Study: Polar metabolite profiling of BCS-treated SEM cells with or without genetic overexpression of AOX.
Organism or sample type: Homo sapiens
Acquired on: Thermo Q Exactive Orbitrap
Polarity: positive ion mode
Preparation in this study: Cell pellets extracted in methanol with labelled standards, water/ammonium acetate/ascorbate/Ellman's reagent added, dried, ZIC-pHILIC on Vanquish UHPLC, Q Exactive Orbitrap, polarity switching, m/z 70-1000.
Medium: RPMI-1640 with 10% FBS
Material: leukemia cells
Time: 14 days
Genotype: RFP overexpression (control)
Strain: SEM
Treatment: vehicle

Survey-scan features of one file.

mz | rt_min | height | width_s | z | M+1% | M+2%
125.107 | 7.49 | 5.2e4 | 12 | - | - | -
310.110 | 7.49 | 4.7e4 | 38 | - | - | -
252.188 | 7.49 | 4.6e4 | 35 | - | - | -
126.055 | 7.49 | 4.4e4 | 39 | - | - | -
233.134 | 7.49 | 4.3e4 | 9 | - | - | -
126.091 | 7.49 | 4.0e4 | 8 | - | - | -
184.038 | 7.49 | 3.8e4 | 9 | - | - | -
77.038 | 7.49 | 3.8e4 | 8 | - | - | -
444.148 | 7.51 | 6.0e5 | 11 | 1 | 21 | -
119.049 | 7.51 | 5.2e5 | 12 | 1 | 7 | -
147.044 | 7.51 | 4.6e5 | 12 | - | - | -
144.096 | 7.51 | 3.1e5 | 14 | - | - | -
189.123 | 7.51 | 3.0e5 | 12 | - | - | -
252.107 | 7.51 | 2.1e5 | 54 | - | - | -
182.073 | 7.51 | 1.0e5 | 11 | - | - | -
150.076 | 7.51 | 8.1e4 | 17 | - | - | -
453.172 | 7.51 | 7.9e4 | 9 | - | - | -
301.051 | 7.51 | 6.3e4 | 17 | - | - | -
197.044 | 7.51 | 6.3e4 | 20 | - | - | -
358.366 | 7.51 | 6.1e4 | 32 | - | - | -
190.101 | 7.51 | 5.2e4 | 8 | - | - | -
226.075 | 7.51 | 4.9e4 | 21 | - | - | -
170.081 | 7.51 | 4.7e4 | 15 | - | - | -
192.123 | 7.51 | 4.4e4 | 12 | - | - | -
192.179 | 7.51 | 4.2e4 | 8 | - | - | -
173.081 | 7.54 | 5.5e5 | 14 | - | - | -
194.112 | 7.54 | 1.8e5 | 12 | - | - | -
129.091 | 7.54 | 1.6e5 | 14 | - | - | -
303.081 | 7.54 | 1.6e5 | 20 | - | - | -
91.054 | 7.54 | 9.3e4 | 31 | - | - | -
137.059 | 7.54 | 6.6e4 | 14 | - | - | -
126.072 | 7.54 | 6.3e4 | 8 | - | - | -
219.174 | 7.54 | 4.1e4 | 33 | - | - | -
399.144 | 7.56 | 4.2e5 | 12 | - | - | -
389.117 | 7.56 | 2.0e5 | 12 | 1 | 19 | -
212.102 | 7.56 | 1.7e5 | 15 | - | - | -
192.116 | 7.56 | 1.4e5 | 9 | - | - | -
123.040 | 7.56 | 1.3e5 | 47 | - | - | -
129.064 | 7.56 | 1.1e5 | 15 | - | - | -
164.067 | 7.56 | 8.7e4 | 41 | - | - | -
